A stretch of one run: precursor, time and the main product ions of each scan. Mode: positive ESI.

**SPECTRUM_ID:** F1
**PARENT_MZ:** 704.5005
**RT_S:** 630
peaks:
90.977[11],
99.081[9],
158.963[21],
226.949[100],
305.871[11],
344.904[10],
362.925[24],
365.133[24],
371.230[8],
430.913[74],
438.284[9],
447.292[22],
467.319[10],
468.317[11],
498.901[13],
566.864[10],
621.439[10],
701.589[10],
704.492[44]

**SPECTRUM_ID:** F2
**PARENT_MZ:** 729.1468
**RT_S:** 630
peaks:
226.950[4],
685.433[43],
686.440[23],
687.451[4],
705.466[10],
705.802[11],
706.149[75],
706.484[100],
706.817[64],
707.155[31],
707.482[14],
707.830[4],
725.489[7],
725.827[5],
726.164[4],
727.472[17]

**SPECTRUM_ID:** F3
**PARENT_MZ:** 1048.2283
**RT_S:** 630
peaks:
87.042[1],
226.951[5],
362.924[1],
795.560[1],
911.589[1],
994.686[1],
1018.724[1],
1019.174[1],
1023.699[2],
1024.203[1],
1024.708[2],
1044.218[2],
1044.738[1],
1045.268[3],
1045.750[1],
1046.269[2],
1046.569[1],
1046.700[31],
1048.229[100]

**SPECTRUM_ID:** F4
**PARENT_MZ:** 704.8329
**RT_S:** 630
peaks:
117.090[10],
158.966[19],
226.952[100],
247.831[8],
305.876[14],
362.929[15],
365.128[11],
389.252[15],
429.283[10],
430.913[37],
447.297[12],
467.807[9],
563.372[9],
566.897[9],
621.419[9],
669.430[9],
679.451[10]

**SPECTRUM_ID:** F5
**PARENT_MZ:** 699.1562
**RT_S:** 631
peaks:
87.045[14],
99.081[9],
158.964[24],
186.122[11],
215.146[14],
226.951[100],
247.828[20],
267.174[19],
305.862[15],
313.197[9],
362.922[22],
380.246[7],
409.266[11],
430.908[29],
438.302[10],
438.791[8],
447.293[10],
467.811[12],
496.330[15],
498.893[10],
505.343[11],
563.364[10],
612.401[8],
680.469[9],
695.462[10],
696.132[21],
696.471[23],
696.801[14]

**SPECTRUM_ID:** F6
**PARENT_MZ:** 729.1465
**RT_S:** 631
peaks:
226.949[3],
685.435[38],
686.440[20],
687.440[5],
705.465[9],
705.802[9],
706.151[100],
706.486[98],
706.817[62],
707.155[31],
707.485[12],
725.151[4],
725.482[4],
725.832[8],
727.469[12]

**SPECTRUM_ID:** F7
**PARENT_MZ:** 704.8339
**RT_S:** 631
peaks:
81.031[16],
158.963[21],
226.951[100],
255.154[10],
267.174[13],
365.136[29],
387.237[12],
389.253[14],
430.910[60],
438.292[17],
447.295[18],
467.302[13],
496.329[16],
498.900[14],
505.332[11],
563.391[11],
566.889[13],
603.411[12],
679.453[12],
704.839[21]

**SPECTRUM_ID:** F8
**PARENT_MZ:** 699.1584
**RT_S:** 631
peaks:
117.090[15],
158.964[26],
175.133[12],
226.950[100],
227.955[9],
228.814[11],
247.828[8],
267.184[22],
273.192[10],
331.209[11],
409.264[8],
430.910[28],
438.291[14],
438.796[9],
447.290[12],
466.298[9],
467.306[10],
496.332[12],
496.837[13],
498.897[10],
525.349[15],
554.357[16],
695.716[14],
696.133[29],
696.472[18],
696.806[16],
697.140[11],
697.429[10]

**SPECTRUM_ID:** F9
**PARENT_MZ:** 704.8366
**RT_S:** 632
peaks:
87.044[16],
157.123[16],
158.963[33],
175.129[13],
186.124[15],
226.951[79],
267.173[16],
362.926[42],
365.138[31],
430.912[100],
467.312[20],
498.902[14],
525.849[23],
554.366[13],
566.891[21],
621.417[16],
704.834[49]

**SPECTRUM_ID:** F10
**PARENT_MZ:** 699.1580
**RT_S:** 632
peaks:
81.030[16],
90.975[11],
99.080[15],
117.090[26],
157.106[14],
158.965[23],
186.126[11],
226.952[100],
247.832[27],
267.180[24],
362.926[16],
380.252[16],
389.250[23],
430.912[44],
438.288[17],
447.291[23],
467.307[22],
467.808[15],
496.332[18],
505.334[16],
525.348[17],
554.368[13],
621.421[11],
679.455[15],
680.718[12],
696.130[19],
696.474[20],
696.806[18]

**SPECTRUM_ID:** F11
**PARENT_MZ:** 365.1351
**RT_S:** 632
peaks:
90.953[1],
90.976[17],
158.926[1],
158.963[13],
162.997[1],
178.125[1],
224.978[1],
226.951[17],
226.989[1],
227.955[2],
228.951[1],
230.984[1],
236.230[1],
243.093[1],
245.136[1],
252.881[1],
261.105[1],
298.054[1],
298.966[1],
307.212[1],
334.088[1],
362.371[1],
363.183[1],
363.228[2],
363.296[1],
365.136[100]

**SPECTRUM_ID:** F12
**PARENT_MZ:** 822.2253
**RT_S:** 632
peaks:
90.978[10],
158.965[26],
226.950[51],
243.939[15],
362.920[21],
429.294[8],
430.906[13],
500.078[10],
559.511[9],
582.640[9],
655.458[8],
685.439[19],
687.451[8],
706.816[23],
707.823[10],
785.326[9],
785.501[9],
786.009[9],
787.035[11],
797.547[9],
802.896[56],
803.224[60],
803.556[41],
803.902[36],
804.238[12],
806.217[12],
820.556[22],
822.219[100]

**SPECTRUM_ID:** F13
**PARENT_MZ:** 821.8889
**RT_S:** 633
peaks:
158.965[8],
226.949[31],
320.866[6],
341.415[5],
430.912[5],
498.914[5],
685.433[8],
686.434[7],
706.478[16],
785.509[5],
786.008[7],
786.528[7],
788.273[5],
802.495[7],
802.777[5],
802.881[52],
803.216[40],
803.332[5],
803.369[6],
803.552[22],
803.892[8],
806.541[5],
811.142[8],
815.041[6],
817.046[5],
818.565[6],
819.888[6],
821.886[100]

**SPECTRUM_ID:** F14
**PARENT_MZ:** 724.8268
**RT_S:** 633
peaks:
685.439[43],
686.436[11],
687.444[3],
705.466[4],
705.804[7],
706.151[100],
706.482[75],
706.822[53],
707.150[14],
707.488[5],
724.817[14]

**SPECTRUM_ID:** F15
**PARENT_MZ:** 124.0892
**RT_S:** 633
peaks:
82.065[4],
83.058[2],
94.114[3],
124.087[100]

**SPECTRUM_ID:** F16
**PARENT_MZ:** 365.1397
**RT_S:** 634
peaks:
90.977[14],
91.982[1],
158.964[18],
159.967[1],
161.017[1],
162.997[1],
176.973[1],
226.951[17],
227.956[1],
243.089[1],
251.099[1],
363.168[1],
363.247[2],
365.135[100]

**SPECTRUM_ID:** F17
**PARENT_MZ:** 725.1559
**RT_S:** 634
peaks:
226.949[7],
685.329[3],
685.435[38],
686.435[20],
687.434[4],
705.466[4],
705.803[6],
706.150[91],
706.354[3],
706.483[100],
706.820[80],
707.087[4],
707.154[29],
707.486[6],
721.483[5],
722.478[3],
725.155[22]

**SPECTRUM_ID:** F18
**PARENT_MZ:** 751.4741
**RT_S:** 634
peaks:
216.930[9],
226.949[15],
229.116[7],
243.938[10],
256.962[9],
447.889[10],
461.276[7],
505.331[9],
548.991[8],
632.434[10],
682.589[7],
706.152[40],
706.486[100],
706.824[48],
707.154[19],
707.820[8],
709.377[11],
711.390[9],
724.826[8],
725.165[10],
725.484[19],
726.163[14],
747.472[7],
748.503[17],
748.803[7],
748.841[15],
749.511[67],
749.843[34]

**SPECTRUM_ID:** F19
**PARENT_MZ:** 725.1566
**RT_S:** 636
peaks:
158.963[3],
685.434[38],
686.437[20],
705.472[5],
706.034[4],
706.149[86],
706.482[100],
706.816[49],
707.085[5],
707.151[16],
707.480[7],
725.155[48]

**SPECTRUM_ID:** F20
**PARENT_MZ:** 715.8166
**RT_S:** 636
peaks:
101.097[16],
177.007[10],
226.949[48],
294.944[8],
305.874[9],
315.199[8],
342.065[9],
362.943[8],
379.227[11],
429.287[15],
430.903[11],
495.808[8],
611.796[11],
673.356[8],
683.970[9],
694.996[12],
695.706[11],
700.139[10],
711.813[11],
712.470[10],
712.491[11],
712.571[11],
713.365[10],
713.463[9],
713.581[15],
713.831[16],
713.991[14],
715.812[100]

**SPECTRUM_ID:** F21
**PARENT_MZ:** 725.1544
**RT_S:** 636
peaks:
226.952[3],
420.880[3],
685.431[38],
686.438[15],
706.151[99],
706.486[100],
706.820[82],
707.156[29],
707.480[4],
723.492[6],
725.152[68]

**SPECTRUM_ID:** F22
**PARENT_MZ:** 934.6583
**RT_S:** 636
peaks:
158.963[6],
226.951[58],
273.096[6],
328.942[6],
362.926[8],
388.860[5],
430.905[8],
498.903[8],
566.891[6],
634.878[5],
681.504[6],
706.133[6],
706.481[5],
725.141[5],
866.580[7],
866.669[100],
867.673[43],
868.667[11],
901.590[5],
902.626[5],
908.099[5],
908.150[6],
930.623[25],
931.125[25],
931.642[21],
932.114[7],
932.147[7],
932.639[9]

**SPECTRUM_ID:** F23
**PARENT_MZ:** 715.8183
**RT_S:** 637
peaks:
87.044[6],
158.964[16],
226.954[41],
243.940[9],
313.207[8],
317.212[10],
387.244[8],
425.224[6],
459.268[6],
512.923[8],
647.444[6],
686.666[7],
687.126[6],
706.511[8],
711.698[7],
711.819[7],
712.159[7],
712.287[7],
712.475[13],
712.567[15],
713.467[8],
713.499[7],
713.539[7],
713.727[8],
713.764[11],
713.970[9],
714.177[8],
715.813[100]

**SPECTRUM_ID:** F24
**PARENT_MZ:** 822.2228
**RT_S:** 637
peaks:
87.048[9],
226.952[38],
281.959[7],
471.445[8],
631.434[7],
685.431[6],
686.441[7],
691.465[7],
706.122[6],
706.484[14],
706.805[10],
707.506[10],
730.507[8],
773.786[8],
785.521[6],
797.815[6],
798.054[8],
802.226[7],
802.890[43],
803.232[50],
803.552[14],
803.889[29],
804.559[7],
806.551[9],
818.819[10],
819.938[8],
820.554[16],
822.216[100]

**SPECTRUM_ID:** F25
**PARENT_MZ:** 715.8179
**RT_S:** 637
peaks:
158.963[30],
180.966[14],
226.951[73],
273.093[12],
294.938[14],
306.218[12],
311.008[12],
322.220[10],
324.885[12],
362.923[11],
365.222[10],
387.241[15],
408.261[13],
446.994[14],
515.886[12],
531.921[13],
647.420[11],
647.558[15],
694.933[15],
705.141[10],
712.008[14],
712.485[24],
712.557[11],
713.354[12],
713.455[34],
713.529[19],
713.570[13],
715.821[100]

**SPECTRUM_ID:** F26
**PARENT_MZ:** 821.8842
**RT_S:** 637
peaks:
90.978[9],
158.969[5],
197.118[4],
226.947[22],
349.983[4],
379.911[4],
447.896[5],
637.100[5],
685.460[6],
686.447[4],
706.486[7],
716.478[5],
768.492[5],
783.433[6],
785.505[7],
786.026[5],
795.556[6],
797.859[4],
802.886[16],
803.230[41],
803.558[22],
803.896[6],
804.396[5],
806.883[4],
818.688[7],
819.639[6],
819.925[6],
821.883[100]

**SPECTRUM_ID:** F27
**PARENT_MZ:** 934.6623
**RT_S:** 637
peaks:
158.963[20],
226.952[72],
227.959[7],
259.970[7],
294.942[13],
310.912[9],
362.929[19],
364.241[7],
392.939[8],
430.915[10],
498.906[13],
566.894[18],
583.329[7],
615.191[8],
634.879[11],
747.121[8],
770.856[8],
866.676[100],
867.671[50],
868.673[22],
869.698[8],
884.635[7],
907.597[8],
930.631[67],
931.126[32],
931.625[40],
932.143[32],
932.624[10]

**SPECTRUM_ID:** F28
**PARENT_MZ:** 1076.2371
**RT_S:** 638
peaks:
226.952[33],
227.956[6],
261.062[5],
294.943[9],
313.194[6],
337.109[8],
362.923[10],
362.988[5],
430.919[23],
461.010[5],
502.943[5],
530.927[5],
566.881[7],
770.851[10],
835.608[5],
867.628[5],
906.833[7],
1013.787[5],
1047.213[7],
1047.727[46],
1048.239[32],
1048.730[21],
1052.737[5],
1053.728[9],
1073.260[8],
1073.595[5],
1073.765[9],
1076.234[100]

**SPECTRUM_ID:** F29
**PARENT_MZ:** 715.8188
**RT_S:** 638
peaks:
101.066[4],
158.963[6],
226.949[28],
227.821[6],
228.139[4],
247.162[7],
362.935[5],
430.913[5],
447.306[5],
447.901[11],
576.968[4],
582.369[4],
617.426[4],
646.428[7],
647.564[7],
665.591[4],
672.872[5],
677.471[5],
712.134[9],
712.475[11],
712.574[5],
713.361[7],
713.470[6],
713.765[5],
713.824[5],
713.981[5],
714.180[6],
715.814[100]

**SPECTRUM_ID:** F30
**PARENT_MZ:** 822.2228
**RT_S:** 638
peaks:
90.975[12],
158.961[30],
179.067[16],
187.030[13],
216.915[15],
226.927[11],
226.955[43],
243.937[11],
289.104[14],
675.803[10],
685.435[13],
706.492[14],
707.512[14],
708.482[13],
785.524[25],
802.885[86],
803.116[15],
803.217[54],
803.559[23],
803.890[14],
804.213[13],
806.536[14],
806.865[12],
817.811[10],
820.460[12],
820.558[29],
820.677[12],
822.224[100]

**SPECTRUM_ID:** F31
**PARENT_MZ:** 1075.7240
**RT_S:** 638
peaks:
207.179[4],
226.952[66],
294.937[9],
352.920[7],
362.922[19],
388.845[4],
430.911[35],
431.062[5],
488.874[5],
498.899[5],
618.204[5],
634.880[6],
702.855[7],
706.413[5],
770.842[5],
771.849[5],
866.675[8],
868.658[6],
906.825[5],
927.933[6],
993.836[5],
1047.728[24],
1048.233[16],
1048.732[5],
1053.679[4],
1053.739[10],
1073.268[5],
1075.728[100]

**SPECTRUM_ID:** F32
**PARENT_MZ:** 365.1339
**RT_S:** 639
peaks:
90.977[17],
91.979[1],
101.075[1],
105.031[1],
108.964[1],
110.035[1],
158.963[12],
162.995[1],
172.006[1],
184.881[1],
226.901[1],
226.951[17],
227.955[1],
230.950[1],
230.977[1],
243.096[1],
245.206[1],
252.886[1],
351.858[1],
363.242[1],
365.136[100]

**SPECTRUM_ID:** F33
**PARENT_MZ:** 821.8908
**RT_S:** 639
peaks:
158.961[18],
174.963[7],
226.953[19],
230.988[6],
362.922[10],
370.197[5],
468.993[6],
498.917[7],
515.886[6],
520.849[6],
618.996[5],
706.820[7],
785.519[10],
789.333[6],
802.805[6],
802.874[23],
803.225[24],
803.541[24],
803.895[10],
805.539[5],
807.300[6],
809.038[6],
814.050[6],
819.534[7],
819.605[11],
819.885[7],
820.222[14],
821.881[100]

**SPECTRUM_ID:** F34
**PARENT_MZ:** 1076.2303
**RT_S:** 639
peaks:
158.964[6],
226.952[49],
362.927[9],
401.935[4],
430.915[27],
454.084[4],
465.204[4],
566.886[5],
634.854[4],
687.475[4],
770.850[5],
838.828[6],
845.249[5],
867.672[6],
868.664[6],
1010.971[4],
1012.849[4],
1033.732[4],
1047.152[6],
1047.741[28],
1048.224[32],
1048.729[6],
1049.739[6],
1052.717[9],
1053.227[6],
1053.708[8],
1073.808[4],
1076.230[100]

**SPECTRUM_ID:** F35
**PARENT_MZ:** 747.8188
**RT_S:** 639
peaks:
132.989[18],
150.155[15],
158.965[40],
226.950[75],
410.241[17],
430.908[17],
474.939[16],
611.914[17],
679.466[14],
706.150[38],
706.326[15],
706.489[76],
706.821[47],
707.157[22],
709.380[21],
715.841[18],
724.825[80],
725.152[100],
725.472[56],
725.503[83],
725.834[61],
726.162[42],
726.516[18],
744.175[27],
744.501[31],
744.762[14],
744.834[34],
745.175[18]

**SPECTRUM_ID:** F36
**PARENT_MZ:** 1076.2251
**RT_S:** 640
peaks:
200.954[3],
226.950[27],
243.944[3],
265.964[3],
362.927[12],
400.070[2],
430.916[14],
449.794[2],
462.949[2],
528.900[2],
634.865[4],
636.891[2],
675.961[2],
702.877[2],
739.866[2],
770.857[5],
1026.643[3],
1039.287[2],
1046.677[3],
1047.733[9],
1048.240[16],
1053.217[4],
1053.611[3],
1053.727[3],
1071.732[3],
1073.249[2],
1073.736[6],
1076.230[100]

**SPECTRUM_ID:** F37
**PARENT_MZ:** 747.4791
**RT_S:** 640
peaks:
158.967[10],
200.950[13],
226.950[48],
365.139[10],
430.911[16],
447.910[12],
472.903[12],
540.890[10],
676.577[10],
703.433[8],
706.143[31],
706.488[46],
706.820[18],
707.140[9],
709.380[17],
724.824[100],
725.151[100],
725.272[12],
725.493[66],
725.829[77],
726.169[32],
726.501[43],
726.838[10],
744.167[10],
744.498[30],
744.820[40],
745.175[17],
747.479[37]

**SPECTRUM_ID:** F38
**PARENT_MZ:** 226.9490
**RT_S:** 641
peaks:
90.976[100],
158.963[37],
226.952[4]

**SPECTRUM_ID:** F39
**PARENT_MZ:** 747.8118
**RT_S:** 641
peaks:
90.976[12],
158.963[31],
200.947[14],
226.949[51],
336.923[16],
362.932[25],
437.192[13],
447.901[13],
676.585[30],
677.604[17],
706.151[19],
706.479[28],
706.823[27],
707.161[29],
709.276[15],
709.383[15],
724.818[53],
725.153[94],
725.488[100],
725.823[52],
726.166[55],
726.507[35],
726.827[15],
744.164[16],
744.505[30],
744.830[25],
745.161[35],
745.498[22]

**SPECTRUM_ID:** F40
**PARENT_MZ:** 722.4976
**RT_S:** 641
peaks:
158.962[15],
216.921[16],
226.951[53],
430.906[18],
447.902[29],
685.440[100],
686.436[43],
706.149[17],
719.570[14],
720.474[22],
722.501[32]

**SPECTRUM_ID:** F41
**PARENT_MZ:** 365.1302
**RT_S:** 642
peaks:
90.976[100],
91.979[5],
158.963[59],
159.969[5],
162.999[13],
226.952[77],
227.952[8],
243.096[4],
286.931[4],
298.978[4]

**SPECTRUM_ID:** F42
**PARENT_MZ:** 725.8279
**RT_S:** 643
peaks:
226.952[2],
685.437[14],
686.439[5],
687.443[2],
706.148[16],
706.486[14],
706.823[11],
707.155[5],
707.487[2],
709.477[2],
709.809[2],
723.161[3],
723.502[2],
723.833[2],
724.000[2],
724.099[1],
724.168[2],
724.248[1],
725.829[100]

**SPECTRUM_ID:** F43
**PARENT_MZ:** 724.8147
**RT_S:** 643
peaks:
117.090[3],
158.962[3],
226.952[5],
389.246[2],
622.424[2],
685.367[2],
685.436[35],
686.441[8],
706.150[13],
706.484[13],
706.823[11],
723.168[3],
724.819[100]

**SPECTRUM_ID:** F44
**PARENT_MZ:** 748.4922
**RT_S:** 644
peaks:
158.968[5],
226.948[18],
690.569[5],
693.458[5],
702.487[5],
705.488[6],
706.145[14],
706.486[15],
706.842[6],
709.388[6],
711.372[8],
724.816[44],
725.150[61],
725.493[100],
725.825[93],
725.905[6],
726.165[64],
726.234[7],
726.496[30],
727.183[7],
744.335[6],
744.499[8],
744.851[6],
745.158[5],
745.498[16],
745.835[7],
746.466[6],
746.518[7]

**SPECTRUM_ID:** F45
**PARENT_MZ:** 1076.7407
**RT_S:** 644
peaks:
158.963[4],
226.950[26],
233.167[5],
294.937[4],
313.193[5],
337.100[6],
353.232[3],
362.924[7],
430.914[5],
498.895[5],
566.883[4],
838.846[4],
906.819[5],
938.901[3],
940.810[3],
1047.189[5],
1047.709[10],
1048.161[4],
1048.230[11],
1048.754[3],
1049.244[7],
1052.712[10],
1053.743[13],
1073.239[6],
1073.740[5],
1074.043[4],
1074.253[5],
1076.729[100]

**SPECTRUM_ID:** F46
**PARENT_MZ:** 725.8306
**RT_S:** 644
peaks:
87.044[1],
157.106[1],
215.142[1],
226.950[1],
229.146[1],
389.252[1],
685.434[12],
686.445[6],
687.443[1],
705.807[1],
706.150[11],
706.486[8],
706.821[4],
707.154[4],
707.488[1],
709.733[1],
722.508[1],
723.159[2],
723.504[2],
723.838[4],
723.990[1],
724.164[1],
724.250[2],
725.831[100]

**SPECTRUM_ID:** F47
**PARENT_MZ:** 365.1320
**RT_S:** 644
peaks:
90.977[13],
158.938[1],
158.964[13],
159.964[1],
161.012[1],
162.998[2],
163.036[1],
220.930[1],
226.895[1],
226.950[15],
228.932[1],
229.004[1],
243.095[1],
244.103[1],
251.127[1],
252.882[1],
263.157[1],
297.171[1],
363.136[1],
363.179[1],
363.247[2],
365.135[100]

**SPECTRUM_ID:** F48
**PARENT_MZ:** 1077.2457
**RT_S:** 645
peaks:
200.951[5],
226.953[23],
293.178[2],
355.241[3],
362.926[9],
430.910[7],
498.899[9],
770.867[6],
838.851[3],
905.597[3],
906.810[3],
971.461[3],
1046.713[3],
1047.702[3],
1048.244[3],
1048.726[3],
1053.224[6],
1053.721[6],
1054.209[3],
1073.692[3],
1074.243[5],
1074.574[3],
1074.796[3],
1075.277[4],
1075.551[4],
1075.614[3],
1075.724[68],
1077.247[100]

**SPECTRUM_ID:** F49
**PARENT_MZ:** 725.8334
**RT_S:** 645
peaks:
679.448[1],
685.435[11],
686.436[4],
705.799[1],
706.151[5],
706.484[7],
706.820[3],
707.072[1],
707.146[1],
707.492[1],
719.948[1],
722.955[1],
723.171[1],
723.509[2],
723.572[1],
723.824[1],
724.176[2],
724.252[3],
725.832[100]

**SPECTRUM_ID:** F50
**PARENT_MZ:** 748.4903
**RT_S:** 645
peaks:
158.965[6],
161.028[4],
226.949[14],
430.915[6],
437.184[5],
448.027[4],
463.336[4],
706.019[4],
706.482[5],
706.807[5],
709.398[5],
711.376[4],
720.747[5],
724.821[31],
725.155[25],
725.499[72],
725.690[4],
725.828[100],
726.169[57],
726.235[5],
726.505[25],
726.836[12],
727.189[5],
727.554[5],
744.507[10],
744.829[11],
745.172[9],
745.584[6]

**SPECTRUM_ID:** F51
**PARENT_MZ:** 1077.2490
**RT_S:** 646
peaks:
158.961[3],
226.950[18],
243.941[2],
362.918[4],
365.126[2],
430.910[6],
437.090[2],
702.871[5],
1046.687[3],
1047.703[4],
1047.743[4],
1048.215[5],
1048.749[3],
1052.730[7],
1053.211[3],
1053.716[3],
1054.223[2],
1073.724[5],
1074.288[3],
1075.272[3],
1075.549[2],
1075.724[63],
1077.253[100]

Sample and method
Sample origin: Homo sapiens
Mass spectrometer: maXis
Study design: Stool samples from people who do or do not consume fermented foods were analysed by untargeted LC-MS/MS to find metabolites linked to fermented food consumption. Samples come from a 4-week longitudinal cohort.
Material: feces
Dataset: Danone fermentation study
Keywords: fecal, fermentation, fermented foods
Accession: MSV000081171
